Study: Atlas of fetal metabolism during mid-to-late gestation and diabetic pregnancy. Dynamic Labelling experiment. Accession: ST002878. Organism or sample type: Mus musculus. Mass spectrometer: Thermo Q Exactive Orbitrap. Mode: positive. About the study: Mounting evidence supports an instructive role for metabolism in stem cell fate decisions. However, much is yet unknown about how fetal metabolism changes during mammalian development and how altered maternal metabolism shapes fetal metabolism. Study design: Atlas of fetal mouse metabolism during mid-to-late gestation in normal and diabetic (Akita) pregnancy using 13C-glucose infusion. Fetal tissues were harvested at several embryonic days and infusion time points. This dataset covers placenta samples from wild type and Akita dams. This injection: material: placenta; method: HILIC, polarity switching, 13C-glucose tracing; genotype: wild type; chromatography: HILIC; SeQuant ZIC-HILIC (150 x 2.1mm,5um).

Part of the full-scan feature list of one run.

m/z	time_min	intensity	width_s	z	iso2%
152.0565	9.17	5.3e4	21	-	-
386.0460	9.17	4.0e4	21	-	-
408.0283	9.17	1.6e4	18	-	-
290.8833	9.17	7.2e3	55	-	-
204.9223	9.17	7.1e3	62	-	-
328.8516	9.17	5.3e3	38	-	-
87.0557	9.17	4.0e3	62	-	-
283.0181	9.23	5.7e4	21	1	-
186.9116	9.23	5.7e4	62	-	-
98.9845	9.23	4.0e4	21	-	-
127.0389	9.23	3.2e4	18	-	-
305.0000	9.23	2.5e4	21	-	-
133.0589	9.23	1.2e4	14	-	-
289.0382	9.23	1.1e4	18	-	-
145.0969	9.23	9.0e3	41	-	-
326.9820	9.23	8.7e3	31	-	-
265.0554	9.23	8.4e3	38	-	-
424.9584	9.23	7.1e3	14	-	-
278.0629	9.23	6.6e3	14	-	-
320.9739	9.23	5.2e3	14	-	-
125.0596	9.23	4.4e3	75	-	-
175.0823	9.29	4.7e4	14	-	-
243.0734	9.29	2.7e4	35	-	-
225.0152	9.29	2.4e4	18	-	-
112.1085	9.29	1.5e4	72	-	-
207.0049	9.29	1.2e4	14	-	-
121.9661	9.29	6.7e3	379	-	-
143.1176	9.29	6.5e3	28	-	-
184.9196	9.29	5.9e3	55	-	-
210.0721	9.29	5.2e3	51	-	-
158.0962	9.29	4.3e3	58	-	-
99.0443	9.29	4.3e3	55	-	-
376.0169	9.29	3.8e3	21	-	-
277.1021	9.34	5.5e4	17	1	6
309.1646	9.34	1.7e4	14	-	-
671.9241	9.34	1.3e4	17	-	-
693.9061	9.34	7.3e3	17	-	-
238.1794	9.34	4.2e3	78	-	-
215.1022	9.34	4.0e3	99	-	-
177.1272	9.34	3.5e3	28	-	-
573.9473	9.40	3.5e4	21	-	-
426.9901	9.40	2.7e4	17	-	-
337.1708	9.40	2.1e4	14	-	-
595.9295	9.40	1.8e4	21	-	-
448.9718	9.40	1.5e4	17	-	-
290.1449	9.40	1.4e4	14	-	-
545.9574	9.40	1.0e4	14	-	-
567.9389	9.40	9.1e3	14	-	-
470.9540	9.40	7.3e3	14	-	-
617.9099	9.40	7.1e3	14	-	-
173.1364	9.40	3.8e3	38	-	-
166.0860	9.40	3.7e3	28	-	-
192.0498	9.46	2.1e4	17	-	-
649.2168	9.46	7.0e3	17	-	-
997.9003	9.46	6.4e3	14	-	-
118.0685	9.46	4.7e3	72	-	-
115.9641	9.46	4.5e3	35	-	-
827.9197	9.51	6.3e4	20	3	-
993.5040	9.51	5.8e4	17	-	-
709.6461	9.51	5.1e4	21	1	-
993.7049	9.51	4.9e4	20	-	-
993.9047	9.51	4.4e4	17	-	-
689.2087	9.51	4.3e4	24	1	9
684.2535	9.51	3.1e4	24	1	-
827.7523	9.51	2.5e4	17	1	-
994.1059	9.51	2.5e4	27	-	-
993.1023	9.51	1.6e4	27	-	-
220.9246	9.51	1.4e4	75	-	-
667.2267	9.51	1.4e4	28	-	-
487.1641	9.51	7.3e3	24	-	-
831.5826	9.51	6.6e3	17	-	-
332.8676	9.51	6.3e3	48	-	-
292.8753	9.51	5.5e3	17	-	-
264.8886	9.51	4.8e3	52	-	-
137.0649	9.51	4.7e3	17	-	-
446.1667	9.51	4.3e3	58	-	-
175.1187	9.51	4.0e3	65	-	-
117.0910	9.51	3.2e3	35	-	-
710.5053	9.57	5.1e4	17	-	-
993.3037	9.57	4.3e4	17	1	-
234.9171	9.57	4.0e4	48	-	-
744.0803	9.57	3.5e4	17	-	-
226.9038	9.57	3.3e4	58	-	-
276.1545	9.57	3.3e4	14	-	-
621.0662	9.57	2.9e4	20	-	-
304.1605	9.57	2.7e4	14	-	-
621.8187	9.57	2.0e4	20	-	-
168.9458	9.57	1.9e4	58	-	-
266.8962	9.57	1.3e4	52	-	-
156.9482	9.57	1.2e4	14	-	-
831.7500	9.57	1.1e4	27	-	-
242.9068	9.57	9.7e3	68	-	-
340.8815	9.57	9.0e3	48	-	-
252.0244	9.57	7.3e3	48	-	-
146.9253	9.57	5.7e3	55	-	-
619.1901	9.57	5.5e3	17	-	-
212.1641	9.57	3.6e3	31	-	-
172.1693	9.57	3.2e3	28	-	-
123.0552	9.63	6.3e4	27	-	-
274.9094	9.63	2.4e4	45	-	-
